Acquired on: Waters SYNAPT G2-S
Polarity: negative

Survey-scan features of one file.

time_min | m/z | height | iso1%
9.50 | 257.843 | 2.8e2 | -
9.50 | 491.351 | 2.6e2 | -
9.50 | 720.691 | 2.5e2 | -
9.50 | 606.859 | 2.4e2 | -
9.50 | 536.708 | 2.3e2 | -
9.50 | 232.923 | 1.9e2 | -
9.56 | 410.854 | 1.1e3 | -
9.56 | 114.934 | 1.1e3 | -
9.56 | 271.225 | 8.5e2 | -
9.56 | 834.739 | 6.0e2 | -
9.56 | 177.902 | 4.6e2 | -
9.56 | 217.852 | 4.4e2 | -
9.56 | 596.827 | 4.4e2 | -
9.56 | 814.678 | 4.3e2 | -
9.56 | 338.756 | 4.2e2 | -
9.56 | 179.055 | 3.4e2 | -
9.56 | 724.698 | 2.7e2 | -
9.56 | 642.745 | 2.6e2 | -
9.62 | 358.841 | 9.3e2 | -
9.62 | 478.840 | 8.9e2 | -
9.62 | 432.187 | 8.6e2 | -
9.62 | 546.823 | 8.4e2 | -
9.62 | 562.798 | 7.8e2 | -
9.62 | 300.806 | 5.5e2 | -
9.62 | 614.812 | 5.2e2 | -
9.62 | 646.756 | 5.2e2 | 51
9.62 | 374.812 | 4.8e2 | -
9.62 | 750.780 | 4.3e2 | -
9.62 | 594.747 | 4.2e2 | -
9.62 | 258.914 | 3.7e2 | -
9.62 | 284.838 | 3.6e2 | -
9.62 | 264.854 | 3.4e2 | -
9.62 | 176.894 | 3.4e2 | -
9.62 | 183.012 | 3.0e2 | -
9.62 | 400.825 | 3.0e2 | -
9.62 | 316.779 | 3.0e2 | -
9.62 | 196.904 | 2.7e2 | -
9.62 | 816.761 | 2.6e2 | -
9.62 | 452.753 | 2.4e2 | -
9.62 | 700.770 | 1.9e2 | -
9.70 | 730.710 | 7.3e2 | -
9.70 | 630.784 | 7.1e2 | -
9.70 | 239.833 | 6.6e2 | -
9.70 | 782.728 | 5.9e2 | -
9.70 | 184.914 | 5.5e2 | -
9.70 | 578.858 | 4.1e2 | -
9.70 | 694.761 | 4.0e2 | -
9.70 | 840.691 | 3.9e2 | -
9.70 | 526.760 | 3.8e2 | -
9.70 | 772.701 | 3.2e2 | -
9.70 | 240.833 | 2.9e2 | -
9.70 | 764.749 | 2.8e2 | -
9.70 | 134.061 | 2.7e2 | -
9.70 | 842.680 | 2.4e2 | -
9.70 | 826.718 | 2.1e2 | -
9.70 | 304.825 | 2.1e2 | -
9.70 | 181.976 | 2.1e2 | -
9.76 | 426.827 | 9.2e2 | -
9.76 | 290.856 | 8.0e2 | -
9.76 | 698.768 | 8.0e2 | -
9.76 | 374.900 | 7.7e2 | -
9.76 | 308.912 | 5.6e2 | -
9.76 | 526.844 | 5.3e2 | -
9.76 | 275.882 | 4.6e2 | -
9.76 | 384.765 | 2.9e2 | -
9.76 | 376.898 | 2.8e2 | -
9.76 | 484.785 | 2.7e2 | -
9.76 | 303.196 | 2.6e2 | -
9.76 | 224.998 | 1.8e2 | -
9.84 | 714.740 | 7.0e2 | -
9.84 | 798.701 | 6.2e2 | -
9.84 | 390.779 | 3.9e2 | -
9.84 | 343.869 | 3.7e2 | -
9.84 | 698.774 | 3.6e2 | -
9.84 | 774.774 | 3.5e2 | -
9.84 | 222.870 | 3.2e2 | -
9.84 | 138.910 | 2.9e2 | -
9.84 | 836.745 | 2.8e2 | -
9.84 | 722.762 | 2.4e2 | -
9.84 | 806.730 | 2.3e2 | -
9.84 | 149.994 | 1.9e2 | -
9.84 | 732.708 | 1.6e2 | -
9.89 | 374.807 | 8.4e2 | 27
9.89 | 118.927 | 7.3e2 | -
9.89 | 510.784 | 5.8e2 | -
9.89 | 578.771 | 5.7e2 | -
9.89 | 272.882 | 5.5e2 | -
9.89 | 307.820 | 5.4e2 | -
9.89 | 238.813 | 5.4e2 | -
9.89 | 213.014 | 4.4e2 | -
9.89 | 322.792 | 3.6e2 | -
9.89 | 766.760 | 3.2e2 | -
9.89 | 788.673 | 3.0e2 | -
9.89 | 792.843 | 2.6e2 | -
9.89 | 800.697 | 2.4e2 | -
9.89 | 348.812 | 2.3e2 | -
9.89 | 814.662 | 2.2e2 | -
9.97 | 178.050 | 8.6e2 | -
9.97 | 201.857 | 8.1e2 | -
9.97 | 433.183 | 6.7e2 | 44
9.97 | 500.823 | 4.1e2 | -
9.97 | 762.743 | 3.9e2 | -
9.97 | 846.697 | 3.6e2 | -
9.97 | 332.840 | 3.4e2 | -
9.97 | 246.036 | 3.2e2 | -
9.97 | 780.714 | 3.0e2 | -
9.97 | 696.763 | 2.9e2 | -
9.97 | 416.798 | 2.9e2 | -
9.97 | 798.788 | 2.7e2 | -
9.97 | 704.714 | 2.7e2 | -
10.03 | 348.881 | 7.0e2 | -
10.03 | 442.799 | 6.6e2 | -
10.03 | 254.807 | 3.9e2 | -
10.03 | 236.839 | 3.4e2 | -
10.03 | 746.686 | 3.2e2 | -
10.03 | 756.725 | 2.6e2 | -
10.03 | 313.832 | 2.4e2 | -
10.03 | 444.885 | 2.3e2 | -
10.03 | 552.768 | 2.0e2 | -
10.03 | 799.705 | 1.9e2 | -
10.09 | 102.932 | 4.7e2 | -
10.09 | 662.726 | 4.6e2 | -
10.09 | 296.868 | 3.1e2 | -
10.09 | 605.865 | 2.1e2 | -
10.17 | 312.832 | 7.8e2 | -
10.17 | 626.777 | 3.9e2 | -
10.17 | 250.144 | 2.5e2 | -
10.17 | 678.692 | 2.4e2 | -
10.17 | 637.807 | 2.2e2 | -
10.23 | 198.864 | 4.0e2 | -
10.23 | 292.983 | 3.5e2 | -
10.23 | 101.941 | 3.1e2 | -
10.23 | 486.859 | 2.8e2 | -
10.23 | 469.101 | 2.7e2 | -
10.23 | 826.789 | 2.4e2 | -
10.23 | 673.849 | 2.1e2 | -
10.31 | 730.720 | 3.5e2 | -
10.31 | 780.726 | 2.9e2 | -
10.31 | 134.061 | 2.1e2 | -
10.31 | 840.739 | 2.0e2 | -
10.31 | 233.972 | 1.6e2 | -
10.31 | 837.682 | 1.3e2 | -
10.36 | 328.806 | 5.4e2 | -
10.36 | 704.800 | 3.5e2 | -
10.36 | 183.012 | 3.5e2 | -
10.36 | 621.839 | 3.3e2 | -
10.36 | 184.863 | 3.2e2 | -
10.36 | 642.742 | 3.0e2 | -
10.36 | 401.116 | 2.7e2 | -
10.36 | 840.688 | 2.7e2 | -
10.36 | 842.757 | 2.7e2 | -
10.36 | 129.928 | 2.6e2 | -
10.36 | 610.713 | 1.9e2 | -
10.44 | 101.934 | 1.1e3 | -
10.44 | 736.732 | 5.1e2 | -
10.44 | 142.929 | 4.3e2 | -
10.44 | 442.805 | 2.5e2 | -
10.44 | 644.748 | 2.4e2 | -
10.50 | 236.959 | 5.7e2 | -
10.50 | 782.713 | 2.8e2 | -
10.50 | 546.830 | 2.5e2 | -
10.50 | 664.817 | 2.3e2 | -
10.56 | 212.909 | 9.0e2 | -
10.56 | 365.136 | 7.4e2 | -
10.56 | 834.746 | 3.1e2 | -
10.56 | 782.735 | 3.0e2 | -
10.56 | 820.697 | 2.9e2 | -
10.56 | 146.924 | 2.6e2 | -
10.56 | 280.906 | 2.2e2 | -
10.56 | 721.762 | 2.2e2 | -
10.56 | 807.711 | 2.1e2 | -
10.56 | 172.957 | 1.9e2 | -
10.64 | 141.923 | 5.0e2 | -
10.64 | 299.156 | 3.4e2 | -
10.64 | 662.729 | 2.9e2 | -
10.64 | 376.943 | 2.8e2 | -
10.70 | 165.041 | 3.6e2 | -
10.70 | 714.742 | 3.3e2 | -
10.70 | 374.812 | 2.8e2 | -
10.70 | 233.969 | 2.0e2 | -
10.70 | 842.704 | 1.6e2 | -
10.78 | 808.818 | 4.2e2 | -
10.78 | 502.831 | 2.3e2 | -
10.78 | 783.731 | 2.2e2 | 71
10.78 | 553.845 | 2.2e2 | -
10.78 | 654.785 | 2.2e2 | -
10.78 | 244.975 | 1.9e2 | -
10.83 | 736.740 | 5.8e2 | -
10.83 | 516.801 | 4.6e2 | -
10.83 | 237.943 | 4.1e2 | -
10.83 | 448.815 | 3.1e2 | -
10.83 | 668.757 | 3.0e2 | -
10.83 | 246.036 | 3.0e2 | -
10.83 | 584.801 | 2.4e2 | -
10.83 | 817.694 | 1.7e2 | -
10.83 | 146.938 | 1.6e2 | -
10.91 | 638.804 | 5.1e2 | -
10.91 | 594.831 | 4.9e2 | -
10.91 | 808.825 | 3.7e2 | -
10.91 | 220.953 | 3.5e2 | -
10.91 | 757.809 | 3.4e2 | -
10.91 | 626.770 | 2.6e2 | -
10.91 | 290.857 | 2.6e2 | -
10.91 | 754.715 | 2.5e2 | -
10.91 | 732.799 | 2.1e2 | -
10.91 | 684.732 | 2.1e2 | -
10.91 | 312.170 | 2.0e2 | -
10.91 | 225.000 | 1.8e2 | -
10.97 | 416.867 | 5.4e2 | -
10.97 | 271.062 | 3.1e2 | -
10.97 | 712.736 | 2.9e2 | -
10.97 | 510.791 | 2.8e2 | -
10.97 | 586.798 | 2.5e2 | -
11.03 | 187.096 | 4.9e2 | -
11.03 | 724.861 | 3.7e2 | -
11.03 | 151.012 | 3.6e2 | -
11.03 | 239.065 | 2.9e2 | -
11.03 | 670.746 | 2.4e2 | -
11.03 | 637.817 | 2.1e2 | -
11.03 | 145.929 | 1.8e2 | -
11.03 | 825.793 | 1.5e2 | -
11.03 | 326.184 | 1.4e2 | -
11.11 | 364.857 | 4.6e2 | -
11.11 | 830.734 | 4.5e2 | -
11.11 | 553.853 | 3.7e2 | -
11.11 | 570.822 | 3.5e2 | -
11.11 | 340.200 | 2.8e2 | -
11.11 | 789.753 | 2.7e2 | -
11.11 | 798.711 | 2.7e2 | -
11.11 | 800.706 | 2.3e2 | -
11.11 | 258.914 | 2.2e2 | -
11.11 | 172.940 | 1.9e2 | -
11.11 | 142.995 | 1.6e2 | -
11.17 | 528.844 | 3.7e2 | -
11.17 | 814.673 | 2.4e2 | -
11.17 | 773.787 | 2.1e2 | -
11.17 | 546.821 | 1.6e2 | -
11.17 | 832.771 | 1.5e2 | -
11.24 | 710.733 | 3.8e2 | -
11.24 | 816.802 | 2.6e2 | -
11.24 | 569.825 | 2.3e2 | -
11.24 | 333.936 | 1.8e2 | -
11.30 | 249.961 | 5.7e2 | -
11.30 | 730.717 | 3.5e2 | -
11.30 | 333.921 | 3.5e2 | -
11.30 | 476.829 | 2.6e2 | -
11.30 | 290.853 | 2.3e2 | -
11.30 | 177.902 | 2.0e2 | -
11.30 | 485.876 | 1.9e2 | -
11.38 | 280.897 | 7.7e2 | -
11.38 | 432.839 | 4.7e2 | -
11.38 | 820.690 | 4.3e2 | -
11.38 | 846.690 | 2.2e2 | -
11.38 | 202.856 | 2.1e2 | -
11.38 | 836.672 | 1.6e2 | -
11.38 | 168.029 | 1.2e2 | -
11.44 | 317.948 | 5.9e2 | -
11.44 | 842.761 | 4.9e2 | -
11.44 | 128.035 | 2.5e2 | -
11.44 | 600.775 | 2.2e2 | -
11.44 | 832.715 | 2.0e2 | -
11.44 | 848.721 | 2.0e2 | -
11.44 | 574.761 | 2.0e2 | -
11.44 | 444.928 | 1.5e2 | -
11.50 | 808.812 | 3.8e2 | -
11.50 | 662.810 | 2.8e2 | -
11.50 | 653.788 | 2.2e2 | -
11.50 | 107.049 | 1.8e2 | -
11.50 | 417.888 | 1.7e2 | -
11.50 | 832.785 | 1.2e2 | -
11.58 | 328.806 | 4.6e2 | -
11.58 | 528.843 | 3.5e2 | -
11.58 | 197.962 | 2.6e2 | -
11.58 | 176.894 | 2.5e2 | -
11.58 | 222.838 | 2.5e2 | -
11.58 | 798.694 | 2.2e2 | -
11.58 | 173.082 | 1.3e2 | -
11.63 | 308.912 | 4.3e2 | -
11.63 | 185.005 | 2.5e2 | -
11.63 | 738.722 | 2.1e2 | -
11.71 | 381.225 | 8.6e2 | -
11.71 | 432.848 | 7.9e2 | -
11.71 | 780.717 | 4.4e2 | -
11.71 | 822.699 | 2.6e2 | -
11.71 | 584.780 | 2.3e2 | -
11.71 | 182.920 | 1.9e2 | -
11.71 | 834.749 | 1.7e2 | -
11.71 | 844.666 | 1.6e2 | -
11.71 | 843.697 | 1.3e2 | -
11.77 | 142.927 | 3.8e2 | -
11.77 | 738.742 | 3.3e2 | -
11.77 | 385.933 | 3.1e2 | -
11.77 | 831.733 | 1.8e2 | -
11.77 | 776.772 | 1.5e2 | -
11.77 | 823.720 | 1.5e2 | -
11.85 | 804.728 | 6.8e2 | 47
11.85 | 722.760 | 3.9e2 | -
11.85 | 748.772 | 3.7e2 | -
11.85 | 825.792 | 3.0e2 | -
11.85 | 290.854 | 2.2e2 | -
11.85 | 664.857 | 2.0e2 | -
11.91 | 486.861 | 4.6e2 | -
11.91 | 673.851 | 2.2e2 | -
11.91 | 496.940 | 1.9e2 | -
11.91 | 184.915 | 1.6e2 | -
11.91 | 448.830 | 1.6e2 | -
11.91 | 337.198 | 1.6e2 | -
11.91 | 796.685 | 1.6e2 | -
11.91 | 826.781 | 1.6e2 | -
11.91 | 728.705 | 1.5e2 | -
11.91 | 684.719 | 1.3e2 | -
11.97 | 600.763 | 3.7e2 | -
11.97 | 752.717 | 3.2e2 | -
11.97 | 172.941 | 1.6e2 | -
11.97 | 206.988 | 1.6e2 | -
12.04 | 157.011 | 7.4e2 | -
12.04 | 128.959 | 4.8e2 | -
12.04 | 794.698 | 3.2e2 | -
12.04 | 409.305 | 2.8e2 | -
12.04 | 250.142 | 2.4e2 | -
12.04 | 670.754 | 2.3e2 | -
12.04 | 784.739 | 2.1e2 | -
12.04 | 228.901 | 1.8e2 | -
12.10 | 746.775 | 5.7e2 | -
12.10 | 485.865 | 3.2e2 | -
12.10 | 142.928 | 3.2e2 | -
12.10 | 233.971 | 2.9e2 | -
12.10 | 818.727 | 2.5e2 | -
12.10 | 250.144 | 2.2e2 | -
12.10 | 353.196 | 2.1e2 | -
12.10 | 809.741 | 1.7e2 | -
12.18 | 209.078 | 6.1e2 | -
12.18 | 680.790 | 2.7e2 | -
12.18 | 642.754 | 2.6e2 | -
12.18 | 836.682 | 2.5e2 | -
12.18 | 134.060 | 2.2e2 | -
12.18 | 308.958 | 1.6e2 | -
12.24 | 296.871 | 3.3e2 | -
12.24 | 748.819 | 2.5e2 | -
12.24 | 798.700 | 2.4e2 | -
12.24 | 838.679 | 2.1e2 | -
12.32 | 804.719 | 8.6e2 | -
12.32 | 132.899 | 2.5e2 | -
12.32 | 674.844 | 2.3e2 | -
12.32 | 600.755 | 1.6e2 | -
12.32 | 137.035 | 1.2e2 | -
12.38 | 185.005 | 2.8e2 | -
12.38 | 144.045 | 2.3e2 | -
12.38 | 275.165 | 2.3e2 | -
12.43 | 516.804 | 5.6e2 | -
12.43 | 654.784 | 3.2e2 | -
12.43 | 340.999 | 2.9e2 | -
12.43 | 179.054 | 2.5e2 | -
12.43 | 721.766 | 2.4e2 | -
12.43 | 842.740 | 1.7e2 | -
12.43 | 410.852 | 1.6e2 | -
12.51 | 738.738 | 7.5e2 | -
12.51 | 280.895 | 5.0e2 | -
12.51 | 333.932 | 4.5e2 | -
12.51 | 121.029 | 3.7e2 | -
12.51 | 712.737 | 2.9e2 | -
12.51 | 376.942 | 2.8e2 | -
12.51 | 213.037 | 2.6e2 | -
12.51 | 314.166 | 2.6e2 | -
12.51 | 664.815 | 2.3e2 | -
12.51 | 808.766 | 1.8e2 | -
12.57 | 425.250 | 6.2e2 | -
12.57 | 337.199 | 2.8e2 | -
12.57 | 491.352 | 2.3e2 | -
12.57 | 118.928 | 1.7e2 | -
12.65 | 183.010 | 6.1e2 | -
12.65 | 433.866 | 2.0e2 | -
12.65 | 135.971 | 1.8e2 | -
12.65 | 753.724 | 1.3e2 | -
12.71 | 254.902 | 5.3e2 | -
12.71 | 447.136 | 4.0e2 | -
12.71 | 822.701 | 3.1e2 | -
12.71 | 518.811 | 2.4e2 | -
12.71 | 137.891 | 2.3e2 | -
12.71 | 294.179 | 2.3e2 | -
12.71 | 173.082 | 1.5e2 | -
12.71 | 796.742 | 1.5e2 | -
12.79 | 321.206 | 1.0e3 | 25
12.79 | 138.019 | 5.0e2 | -
12.79 | 395.125 | 3.4e2 | -
12.79 | 434.850 | 2.7e2 | -
12.79 | 377.155 | 2.7e2 | -
12.79 | 807.731 | 2.4e2 | -
12.79 | 531.095 | 2.2e2 | -
12.79 | 721.774 | 2.2e2 | -
12.79 | 114.934 | 1.5e2 | -
12.84 | 485.876 | 4.8e2 | -
12.84 | 628.776 | 3.5e2 | -
12.84 | 847.707 | 2.7e2 | -
12.84 | 798.785 | 2.4e2 | -
12.84 | 574.767 | 2.2e2 | -
12.84 | 602.773 | 1.6e2 | -
12.90 | 754.711 | 3.2e2 | -
12.90 | 515.121 | 3.0e2 | -
12.90 | 812.667 | 2.0e2 | -
